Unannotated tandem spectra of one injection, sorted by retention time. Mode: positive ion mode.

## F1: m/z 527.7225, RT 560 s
       mz       int
  113.096         5
  189.019         6
  190.902       100
  191.902        19
  193.081         5
  208.915        26
  209.913        10
  221.151         5
  228.076         7
  236.075         6
  257.098         5
  302.995         8
  303.798         6
  324.806         7
  351.216         5
  385.192         7
  447.717         5
  450.736         5
  461.233         4
  482.961         4

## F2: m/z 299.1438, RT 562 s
       mz       int
   85.099        74
  239.155        74
  253.179       100
  253.906        42
  283.186        66
  297.156        63
  297.241        97

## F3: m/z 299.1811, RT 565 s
       mz       int
  150.094         7
  152.043         9
  177.110         9
  185.864         7
  228.224         6
  233.909         7
  241.088         5
  252.890         6
  256.915         5
  299.185       100

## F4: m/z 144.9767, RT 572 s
       mz       int
   98.950         4
  121.967       100
  123.968        12
  126.093         5
  128.037         4
  131.963        10

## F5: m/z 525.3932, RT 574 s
       mz       int
  137.060        10
  143.086        10
  151.152         6
  171.035         6
  173.026         9
  176.901         5
  185.042         6
  190.905       100
  191.901        27
  198.820         6
  208.911        11
  284.819         7
  288.951         6
  303.866         6
  309.097         5
  350.815         6
  355.865         8
  358.818         7
  358.988         6
  360.945         7
  403.253         7
  482.995         6

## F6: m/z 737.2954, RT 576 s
       mz       int
  173.078         7
  191.077         6
  269.140         8
  283.120         7
  316.855         7
  326.301         7
  336.970         7
  345.126         8
  363.157         7
  370.072         9
  391.290         6
  474.154         6
  498.941         7
  559.514         6
  569.378       100
  570.278        11
  570.387        75
  571.220         7
  571.383        20
  587.013         7
  669.194         6
  735.095         6

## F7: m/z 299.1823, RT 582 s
       mz       int
   80.947         9
  135.054         5
  168.106         6
  184.891         9
  189.053         4
  192.068         4
  253.166         4
  283.182        15
  299.182       100

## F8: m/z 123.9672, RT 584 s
       mz       int
   83.061        76
   84.078        68
  123.965       100

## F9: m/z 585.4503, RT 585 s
       mz       int
   80.950        11
   90.969         5
  156.984         5
  184.884         6
  190.904         9
  191.904         6
  248.090         5
  248.867         8
  251.014         7
  395.772         6
  398.835         7
  413.013         5
  415.155        10
  416.812         5
  416.971         5
  417.371         8
  418.904         7
  418.979         5
  424.727         5
  483.272         6
  490.707         6
  585.452       100

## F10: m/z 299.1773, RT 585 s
       mz       int
   80.947        39
  133.083        28
  135.087        61
  146.976        28
  184.890       100
  267.119        40
  279.197        42
  283.177        51

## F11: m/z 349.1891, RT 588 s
       mz       int
  203.877        57
  261.123        55
  279.971        38
  333.194        45
  347.175       100
  347.247        62

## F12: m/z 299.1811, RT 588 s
       mz       int
  160.083         5
  172.087         9
  186.015        10
  239.051         6
  251.004         5
  253.174        14
  254.876         6
  255.162         7
  283.175         5
  299.181       100
